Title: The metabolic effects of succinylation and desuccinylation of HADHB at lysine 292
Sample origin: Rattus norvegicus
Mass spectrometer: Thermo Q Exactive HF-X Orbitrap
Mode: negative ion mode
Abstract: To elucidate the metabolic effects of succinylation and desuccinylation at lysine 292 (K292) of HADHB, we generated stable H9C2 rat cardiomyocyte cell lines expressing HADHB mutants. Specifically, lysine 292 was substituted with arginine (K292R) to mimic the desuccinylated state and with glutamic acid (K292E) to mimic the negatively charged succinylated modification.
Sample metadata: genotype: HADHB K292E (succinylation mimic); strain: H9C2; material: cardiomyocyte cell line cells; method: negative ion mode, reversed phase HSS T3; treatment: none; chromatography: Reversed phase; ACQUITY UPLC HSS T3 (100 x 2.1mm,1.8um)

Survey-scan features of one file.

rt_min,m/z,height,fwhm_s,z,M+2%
8.05,138.019,7.0e5,17,-,-
8.05,144.991,5.7e5,18,-,-
8.05,300.026,5.4e5,8,-,-
8.05,790.548,5.3e5,10,-,-
8.05,253.216,4.7e5,10,-,-
8.05,141.016,4.0e5,8,-,-
8.05,233.154,3.9e5,12,-,-
8.05,113.023,3.8e5,5,-,-
8.06,149.009,3.3e6,8,-,-
8.06,286.220,1.7e6,5,-,-
8.06,166.040,1.3e6,8,-,-
8.06,572.477,1.2e6,8,-,-
8.06,795.162,7.7e5,7,1,-
8.06,793.167,7.7e5,8,-,-
8.06,794.164,7.0e5,7,-,-
8.06,399.310,5.2e5,3,-,-
8.06,431.031,4.9e5,13,-,-
8.06,777.562,4.7e5,10,-,-
8.06,436.201,4.5e5,8,-,-
8.06,250.144,4.1e5,11,-,-
8.06,480.309,3.5e5,8,-,-
8.09,120.055,5.1e6,5,-,-
8.09,109.040,2.8e6,5,-,-
8.09,91.029,2.8e6,5,-,-
8.09,198.078,2.8e6,5,-,-
8.09,210.078,1.5e6,5,-,-
8.09,143.035,1.5e6,5,-,-
8.09,144.056,1.5e6,6,-,-
8.09,96.008,6.6e5,11,-,-
8.09,200.057,5.8e5,20,-,-
8.09,216.088,4.8e5,4,-,-
8.09,208.062,4.1e5,3,-,-
8.09,181.050,3.9e5,4,-,-
8.10,92.024,4.1e6,5,-,-
8.10,124.051,2.7e6,5,-,-
8.10,184.062,2.3e6,5,-,-
8.10,188.094,1.6e6,5,-,-
8.10,104.024,1.5e6,5,-,-
8.10,639.558,1.2e6,3,-,-
8.10,187.062,9.1e5,5,-,-
8.10,204.088,6.5e5,11,-,-
8.10,82.040,5.8e5,3,-,-
8.10,222.078,4.8e5,4,-,-
8.10,190.072,4.8e5,13,-,-
8.11,613.539,4.9e6,5,1,9
8.11,293.248,6.4e5,8,-,-
8.11,87.002,6.3e5,13,-,-
8.11,158.035,3.9e5,6,-,-
8.13,116.024,3.5e6,5,-,-
8.13,283.264,3.1e6,8,-,-
8.13,171.102,1.0e6,3,-,-
8.13,307.264,9.5e5,5,-,-
8.13,229.214,8.0e5,16,-,-
8.14,83.027,3.5e5,8,-,-
8.15,363.326,1.6e6,8,1,-
8.15,793.491,4.4e5,6,-,-
8.16,301.238,8.9e5,22,-,-
8.16,420.224,6.9e5,15,-,-
8.16,525.485,4.5e5,7,-,-
8.18,475.365,5.5e5,11,-,-
8.19,159.067,4.1e6,5,-,-
8.19,213.089,4.0e6,5,-,-
8.19,205.073,3.8e6,5,-,-
8.19,134.035,3.7e6,5,-,-
8.19,163.061,3.4e6,5,-,-
8.19,320.271,2.2e6,5,1,-
8.19,148.051,1.9e6,5,-,-
8.19,173.082,1.8e6,5,-,-
8.19,136.051,1.3e6,5,-,-
8.19,201.089,8.6e5,15,-,-
8.19,160.050,8.1e5,5,-,-
8.19,226.109,6.7e5,7,-,-
8.19,374.280,6.3e5,9,-,-
8.19,197.083,6.2e5,5,-,-
8.19,187.097,6.2e5,10,-,-
8.19,253.120,5.6e5,4,-,-
8.19,191.057,5.3e5,13,-,-
8.19,201.078,5.0e5,12,-,-
8.19,108.056,4.6e5,10,-,-
8.19,525.052,4.5e5,16,-,-
8.19,135.894,3.9e5,7,-,-
8.19,760.518,3.8e5,5,-,-
8.19,221.082,3.7e5,5,-,-
8.19,312.171,3.6e5,6,-,-
8.20,121.051,4.3e6,5,-,-
8.20,90.009,4.1e6,5,-,-
8.20,116.024,3.6e6,5,-,-
8.20,225.089,3.6e6,6,-,-
8.20,91.029,3.5e6,5,-,-
8.20,198.078,3.3e6,5,-,-
8.20,122.035,2.8e6,5,-,-
8.20,184.062,2.8e6,5,-,-
8.20,237.089,2.6e6,5,-,-
8.20,158.046,2.6e6,5,-,-
8.20,255.208,2.2e6,4,-,-
8.20,84.008,2.1e6,8,-,-
8.20,135.030,2.1e6,4,-,-
8.20,196.062,2.1e6,5,-,-
8.20,200.093,2.0e6,6,-,-
8.20,161.082,2.0e6,4,-,-
